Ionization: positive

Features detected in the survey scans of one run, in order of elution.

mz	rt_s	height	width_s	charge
549.481	971	3.1e1	3	-
170.096	971	1.8e1	7	-
642.552	971	3.9e1	12	-
609.565	971	3.8e1	6	-
649.593	971	2.7e1	4	-
228.192	971	2.4e1	3	-
633.366	971	1.7e1	5	-
266.242	971	1.5e1	2	-
504.426	971	1.5e1	4	-
691.423	971	1.5e1	3	-
660.598	972	5.3e1	24	-
624.594	972	4.7e1	8	-
621.571	972	4.1e1	23	-
676.624	972	4.0e1	8	-
595.548	972	3.7e1	3	-
498.479	972	2.9e1	4	-
572.490	972	2.6e1	6	-
511.467	972	2.4e1	6	-
252.224	972	2.1e1	3	-
599.378	972	5.9e1	4	-
579.530	972	4.1e1	5	-
182.964	972	3.7e1	11	-
522.470	972	3.6e1	8	-
702.640	972	2.9e1	3	-
542.527	972	2.7e1	10	-
692.648	972	2.6e1	4	-
693.666	972	2.0e1	5	-
110.023	972	1.6e1	3	-
594.561	973	7.7e1	7	-
552.510	973	7.3e1	18	1
646.587	973	5.3e1	6	-
658.581	973	3.9e1	5	-
512.487	973	3.1e1	2	-
537.461	973	2.8e1	6	-
556.545	973	2.4e1	4	-
182.183	973	1.8e1	5	-
100.018	973	1.7e1	12	-
567.378	973	1.7e1	5	-
566.525	973	8.1e1	6	-
564.507	973	7.3e1	5	-
664.625	973	5.4e1	23	-
186.147	973	2.0e1	6	-
443.310	973	1.8e1	7	-
528.504	973	1.8e1	5	-
707.664	973	1.5e1	4	-
650.609	974	5.6e1	20	1
588.518	974	5.5e1	9	-
524.480	974	4.2e1	3	-
590.527	974	7.7e1	36	-
604.540	974	7.2e1	20	-
548.481	974	4.9e1	14	-
644.570	974	4.7e1	3	-
546.465	974	2.6e1	11	-
494.430	975	2.6e1	4	-
611.595	975	2.5e1	3	-
592.542	975	8.3e1	25	-
633.109	975	6.7e1	3	1
616.544	975	4.8e1	3	-
662.616	975	4.6e1	7	-
141.961	975	3.1e1	4	-
223.986	975	1.9e1	11	-
681.653	975	1.4e1	8	-
688.628	976	2.9e1	8	-
158.965	976	2.1e1	4	-
470.420	976	1.5e1	5	-
554.529	976	8.2e1	23	-
610.589	976	4.8e1	5	-
413.251	976	3.0e1	6	-
937.514	976	2.3e1	9	-
582.556	977	6.9e1	4	1
620.577	977	5.9e1	4	-
635.584	977	4.2e1	7	-
678.631	977	3.7e1	4	-
675.600	977	2.1e1	4	-
927.160	977	1.8e1	9	-
622.586	977	6.4e1	14	-
677.619	977	3.2e1	7	-
556.534	977	2.7e1	5	-
215.119	977	2.5e1	4	-
102.091	977	2.1e1	7	-
484.465	977	1.9e1	4	-
111.522	977	1.8e1	5	-
480.417	977	1.8e1	5	-
760.693	977	1.7e1	3	-
504.425	977	1.7e1	5	-
654.436	977	1.4e1	4	-
550.503	978	6.2e1	23	-
593.545	978	4.6e1	7	-
690.626	978	4.4e1	4	-
565.513	978	3.9e1	15	-
569.533	978	3.3e1	6	-
337.310	978	3.2e1	4	-
618.560	978	7.1e1	11	-
550.495	978	6.7e1	14	-
607.250	978	6.5e1	2	-
632.565	978	6.1e1	13	-
567.531	978	4.3e1	12	-
498.472	978	3.0e1	5	1
512.487	978	2.8e1	4	-
182.192	978	2.8e1	7	-
702.641	978	2.4e1	6	-
659.581	978	2.4e1	4	-
969.595	978	2.4e1	4	-
497.464	978	1.3e1	5	-
604.541	979	6.7e1	26	-
610.577	979	6.0e1	14	-
624.600	979	4.6e1	11	-
605.543	979	4.5e1	6	-
614.522	979	3.0e1	2	-
716.676	979	2.7e1	7	-
708.671	979	2.4e1	5	-
657.570	979	1.8e1	5	-
589.503	980	3.7e1	3	-
413.241	980	3.5e1	5	-
534.468	980	3.3e1	10	-
520.449	980	2.7e1	9	-
542.526	980	2.4e1	4	-
102.136	980	1.9e1	4	-
103.962	980	2.7e1	11	-
661.606	980	2.5e1	4	-
689.617	980	1.9e1	4	-
564.506	981	7.6e1	3	-
510.465	981	3.9e1	19	-
605.532	981	3.7e1	8	-
642.550	981	3.5e1	5	-
628.543	981	2.9e1	3	-
546.464	981	2.8e1	4	-
621.392	981	2.8e1	10	-
555.541	981	2.4e1	3	-
215.122	981	2.4e1	5	-
640.638	981	1.6e1	3	-
522.463	981	4.4e1	9	-
512.480	981	3.2e1	7	-
625.608	981	2.5e1	8	-
528.507	981	2.2e1	7	-
533.449	981	1.6e1	5	-
606.555	982	8.3e1	22	-
593.538	982	4.6e1	10	-
524.478	982	4.3e1	9	-
514.496	982	2.2e1	6	-
652.610	982	4.6e1	6	-
639.169	982	4.3e1	8	-
537.473	982	3.6e1	4	-
672.591	982	2.8e1	3	-
541.512	982	2.2e1	4	-
140.996	982	2.1e1	7	-
243.880	982	1.7e1	6	-
630.558	983	4.8e1	5	-
664.617	983	4.9e1	6	-
146.982	983	3.8e1	18	-
579.529	983	3.8e1	13	-
184.983	983	3.6e1	4	-
508.447	983	3.5e1	3	-
700.630	983	2.9e1	5	-
139.992	983	2.9e1	7	-
704.657	983	2.8e1	4	-
129.992	983	2.4e1	8	-
521.451	983	2.1e1	5	-
561.480	983	2.1e1	3	-
487.327	983	1.5e1	4	-
636.592	984	6.9e1	7	-
638.171	984	6.3e1	10	-
564.516	984	6.3e1	4	-
644.570	984	4.9e1	10	-
560.487	984	3.5e1	5	-
657.550	984	1.8e1	5	-
136.022	984	1.6e1	14	-
927.166	984	1.4e1	3	-
634.576	984	8.0e1	10	-
568.539	984	6.4e1	7	-
837.527	984	6.3e1	4	-
618.551	984	6.3e1	18	-
536.484	984	5.7e1	20	-
612.592	984	3.4e1	6	-
688.610	984	3.2e1	6	-
686.622	984	2.5e1	3	-
578.530	985	7.1e1	6	-
632.570	985	6.1e1	9	-
615.104	985	5.9e1	10	-
616.088	985	3.9e1	7	-
549.484	985	3.4e1	10	-
614.520	985	3.3e1	5	-
532.450	985	2.0e1	3	-
640.637	985	1.8e1	4	-
573.491	985	1.8e1	3	-
533.433	985	1.7e1	7	-
628.156	985	1.6e1	8	-
620.575	985	7.1e1	5	-
574.500	985	4.7e1	4	-
638.610	985	4.0e1	5	-
441.282	985	3.9e1	7	-
640.169	985	2.8e1	7	-
336.314	985	2.7e1	4	-
494.438	985	2.6e1	5	-
523.481	985	2.3e1	4	-
427.275	985	2.1e1	4	-
443.317	985	2.0e1	4	-
716.655	985	2.0e1	5	-
653.642	985	1.9e1	5	-
564.506	986	6.6e1	6	-
646.582	986	5.9e1	11	-
508.456	986	3.3e1	3	-
617.549	986	3.2e1	3	-
640.539	986	2.5e1	4	-
598.593	986	2.1e1	3	-
720.676	986	2.0e1	4	-
186.150	986	1.4e1	6	-
624.592	986	5.5e1	5	-
660.591	986	4.1e1	4	-
661.590	986	3.4e1	8	-
706.669	986	2.6e1	3	-
215.118	986	2.1e1	3	-
643.564	986	1.8e1	4	-
485.313	986	1.5e1	4	-
609.566	987	4.7e1	6	-
630.553	987	4.5e1	5	1
628.545	987	3.3e1	4	-
649.590	987	3.2e1	10	-
704.648	987	2.4e1	3	-
749.478	987	8.0e1	4	-
581.555	987	3.2e1	2	-
182.191	987	2.3e1	6	-
545.445	987	1.7e1	4	-
413.248	988	4.0e1	6	-
587.491	988	2.4e1	4	-
102.135	988	2.2e1	5	-
705.652	988	2.1e1	5	-
558.460	988	1.9e1	6	-
608.566	988	7.4e1	14	-
636.602	988	6.6e1	13	-
602.523	988	5.1e1	18	-
567.529	988	3.9e1	6	-
635.583	988	2.5e1	3	-
419.288	988	1.7e1	4	-
732.671	988	1.5e1	3	-
399.288	988	1.4e1	6	-
576.513	989	5.8e1	7	-
588.519	989	4.0e1	4	-
182.963	989	2.1e1	6	-
693.659	989	1.5e1	4	-
726.617	989	1.5e1	3	-
675.600	989	3.1e1	7	-
546.465	989	2.7e1	4	-
100.515	989	1.8e1	11	-
678.651	990	3.3e1	5	-
561.484	990	3.0e1	4	-
496.456	990	3.0e1	5	-
583.571	990	2.5e1	6	-
808.511	990	2.1e1	6	1
596.571	990	5.5e1	18	-
575.487	990	3.4e1	7	-
139.995	990	2.4e1	4	-
525.479	990	2.4e1	3	-
509.468	990	1.6e1	5	-
648.588	991	5.8e1	8	-
588.503	991	4.8e1	12	-
591.526	991	3.1e1	5	-
622.578	991	5.9e1	6	1
624.596	991	5.1e1	6	-
676.620	991	4.4e1	5	-
581.555	991	3.8e1	6	-
539.500	991	2.7e1	5	-
553.520	991	2.7e1	10	-
102.131	991	2.2e1	4	-
670.574	991	2.1e1	5	-
504.416	991	1.6e1	7	-
383.257	991	1.5e1	4	-
124.094	991	1.4e1	5	-
273.164	992	3.3e1	3	-
563.499	992	3.2e1	8	-
560.477	992	2.8e1	5	-
570.544	992	2.6e1	5	-
506.434	992	2.3e1	5	-
494.440	992	2.2e1	4	-
584.583	992	1.9e1	5	-
519.432	992	1.7e1	3	-
592.540	992	6.8e1	8	-
662.597	992	4.2e1	2	-
687.620	992	1.9e1	5	-
485.330	992	1.9e1	4	-
720.675	992	1.9e1	3	-
103.964	992	1.9e1	6	-
562.500	993	5.0e1	5	-
658.575	993	3.8e1	21	-
591.534	993	3.1e1	10	-
688.637	993	2.8e1	5	-
627.542	993	2.5e1	4	-
639.591	993	2.5e1	5	-
182.194	993	2.4e1	5	-
586.484	993	2.3e1	7	-
634.576	993	6.8e1	8	-
617.421	993	6.2e1	4	-
144.986	993	6.2e1	31	-
646.591	993	5.1e1	5	-
678.641	993	2.9e1	4	-
528.508	993	2.7e1	4	-
670.598	993	2.3e1	3	-
391.273	993	2.0e1	4	-
568.536	994	5.8e1	7	-
577.509	994	3.8e1	13	-
531.411	994	2.6e1	4	-
637.607	994	2.6e1	4	-
651.606	994	2.5e1	5	-
589.509	994	2.2e1	5	-
550.497	994	5.3e1	9	-
676.625	994	3.9e1	5	-
630.565	994	3.5e1	10	-
553.510	994	3.4e1	4	-
598.579	994	1.8e1	5	-
265.959	995	4.6e1	10	-
690.647	995	3.3e1	10	-
508.451	995	2.7e1	6	-
511.475	995	1.9e1	7	-
529.377	995	7.9e1	4	-
644.570	995	4.8e1	5	-
595.554	995	3.6e1	7	-
718.656	995	2.1e1	5	-
542.530	995	1.8e1	8	-
217.101	995	1.7e1	7	-
585.464	995	1.5e1	3	-
520.445	996	2.5e1	6	-
482.453	996	1.8e1	5	-
606.558	996	6.5e1	4	-
554.530	996	4.9e1	21	-
636.603	996	4.8e1	7	-
522.473	996	3.7e1	19	-
471.306	996	2.3e1	13	-
485.347	997	6.9e1	3	-
564.513	997	6.8e1	6	-
664.627	997	4.1e1	3	-
526.500	997	2.8e1	4	-
647.583	997	2.7e1	8	-
182.191	997	2.5e1	9	-
559.336	997	1.4e1	3	-
632.575	998	5.3e1	7	-
649.598	998	3.1e1	4	-
635.571	998	2.7e1	3	-
702.634	998	2.4e1	5	-
685.583	998	2.2e1	8	-
602.511	999	3.9e1	7	-
560.482	999	3.2e1	11	-
692.652	999	2.4e1	5	-
607.553	999	3.8e1	6	-
536.481	999	3.6e1	5	-
621.400	999	2.5e1	6	-
537.477	999	2.3e1	5	-
639.609	999	2.1e1	6	-
691.654	999	1.5e1	4	-
167.037	1000	5.2e1	4	-
401.923	1000	1.8e1	5	-
570.429	1000	1.5e1	7	-
590.522	1000	5.4e1	5	-
783.516	1000	4.6e1	4	-
574.480	1000	4.4e1	8	-
666.651	1000	2.7e1	5	-
512.477	1000	2.3e1	4	-
625.603	1000	1.7e1	5	-
478.408	1000	1.7e1	3	-
526.512	1001	4.5e1	5	-
698.611	1001	1.9e1	4	-
606.548	1001	6.9e1	5	-
680.662	1001	1.9e1	4	-
592.548	1002	6.1e1	5	1
588.514	1002	3.9e1	3	-
646.582	1002	4.8e1	6	-
600.508	1002	3.5e1	5	-
534.458	1002	3.3e1	8	-
584.566	1002	2.2e1	4	-
519.428	1002	1.7e1	3	-
158.966	1003	3.8e1	21	-
630.552	1003	3.5e1	7	-
510.465	1003	2.9e1	7	-
575.484	1003	2.8e1	3	-
671.566	1003	1.8e1	5	-
636.591	1003	5.5e1	7	-
678.644	1003	4.0e1	5	-
607.559	1003	3.5e1	5	-
522.461	1003	3.3e1	7	-
518.437	1003	2.4e1	4	-
430.890	1003	2.0e1	7	-
703.640	1003	1.6e1	5	-
660.594	1004	4.7e1	12	-
638.609	1004	3.6e1	4	-
581.528	1004	3.1e1	5	-
595.571	1004	2.8e1	5	-
102.134	1004	2.5e1	13	-
532.438	1004	2.3e1	4	-
545.448	1004	2.0e1	6	-
102.097	1004	1.9e1	3	-
608.571	1005	7.7e1	18	-
552.513	1005	6.5e1	12	-
662.616	1005	5.0e1	10	-
562.490	1005	4.6e1	8	-
550.496	1005	4.6e1	3	-
621.568	1005	3.9e1	16	-
684.587	1005	3.4e1	3	-
548.494	1005	3.3e1	6	-
508.448	1005	2.8e1	5	-
668.564	1005	2.2e1	4	-
712.587	1005	1.4e1	5	-
